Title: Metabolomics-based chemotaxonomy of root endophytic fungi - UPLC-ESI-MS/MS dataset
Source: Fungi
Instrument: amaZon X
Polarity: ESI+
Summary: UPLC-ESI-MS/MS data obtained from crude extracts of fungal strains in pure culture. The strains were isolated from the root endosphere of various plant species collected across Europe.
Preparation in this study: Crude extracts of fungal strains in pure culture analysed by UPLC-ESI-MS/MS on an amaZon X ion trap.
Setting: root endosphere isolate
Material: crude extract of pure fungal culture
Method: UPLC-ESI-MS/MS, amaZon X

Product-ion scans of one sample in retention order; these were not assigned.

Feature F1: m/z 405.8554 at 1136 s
-----
	171.025   57
	175.143   36
	177.192   102
	199.014   414
	200.001   40
	200.983   169
	211.057   50
	213.000   138
	215.068   66
	225.087   39
	239.038   52
	265.037   38
	266.989   68
	281.058   156
	282.135   44
	283.022   52
	293.074   59
	331.084   32
	333.076   46
	359.067   34
	361.138   269
	377.189   88
	379.176   119
	387.162   911
	388.142   226
	389.149   999
-----

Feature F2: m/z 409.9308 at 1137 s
-----
	134.124   92
	162.106   375
	163.089   40
	177.163   75
	178.123   41
	190.063   597
	191.078   61
	200.988   53
	213.060   31
	215.076   33
	283.156   999
	284.168   267
	287.172   35
	289.109   144
	336.099   35
	362.158   112
	363.118   99
	380.166   106
	381.188   156
	390.144   638
	391.123   530
	392.145   176
-----

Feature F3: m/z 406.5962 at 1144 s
-----
	133.084   40
	170.995   44
	177.174   93
	198.973   370
	200.077   34
	201.016   152
	211.018   63
	213.004   155
	215.046   61
	219.154   31
	224.991   51
	239.067   95
	255.073   35
	265.087   44
	267.016   45
	281.024   161
	283.061   78
	293.077   45
	319.036   31
	359.140   41
	361.165   221
	377.146   93
	378.135   34
	379.171   154
	387.110   760
	388.161   283
	389.141   999
	390.123   194
-----

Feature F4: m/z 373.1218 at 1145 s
-----
	121.008   33
	137.039   157
	163.092   53
	165.049   592
	166.025   65
	177.118   295
	179.053   60
	191.105   124
	201.209   44
	203.068   83
	205.033   76
	219.170   35
	221.171   108
	231.070   54
	233.064   53
	247.039   55
	259.074   41
	327.199   119
	328.235   60
	345.181   428
	346.186   104
	353.172   330
	354.185   103
	355.205   999
	356.222   123
-----

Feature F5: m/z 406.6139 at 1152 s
-----
	121.147   38
	171.027   51
	177.163   113
	178.169   41
	198.984   300
	200.055   39
	200.996   163
	211.065   65
	213.011   140
	214.972   62
	227.042   51
	239.003   46
	265.015   38
	266.998   64
	281.014   114
	283.033   46
	293.050   44
	333.107   46
	349.134   36
	359.177   36
	361.126   203
	362.153   43
	377.105   58
	379.179   190
	387.121   688
	388.129   190
	389.142   999
	390.131   242
-----

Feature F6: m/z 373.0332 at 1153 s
-----
	137.065   160
	163.041   109
	165.025   573
	166.011   86
	177.111   138
	178.088   43
	179.085   87
	191.130   216
	201.073   66
	203.135   62
	205.033   50
	221.183   61
	231.015   77
	233.120   82
	241.151   39
	246.961   41
	261.135   44
	286.898   44
	327.177   142
	335.130   48
	337.142   71
	345.189   424
	346.203   90
	348.734   125
	353.155   332
	354.167   69
	355.182   999
	356.240   168
-----

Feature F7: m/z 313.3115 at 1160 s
-----
	102.991   482
	109.125   846
	122.992   933
	131.147   332
	133.088   376
	172.219   552
	173.116   673
	177.117   312
	191.053   318
	201.183   458
	210.992   514
	217.070   568
	219.187   493
	221.251   520
	230.241   334
	248.944   676
	254.022   302
	257.194   668
	267.991   418
	274.053   845
	276.025   536
	283.860   747
	286.181   309
	294.023   386
	295.985   895
	302.241   999
	308.958   560
	311.729   402
-----
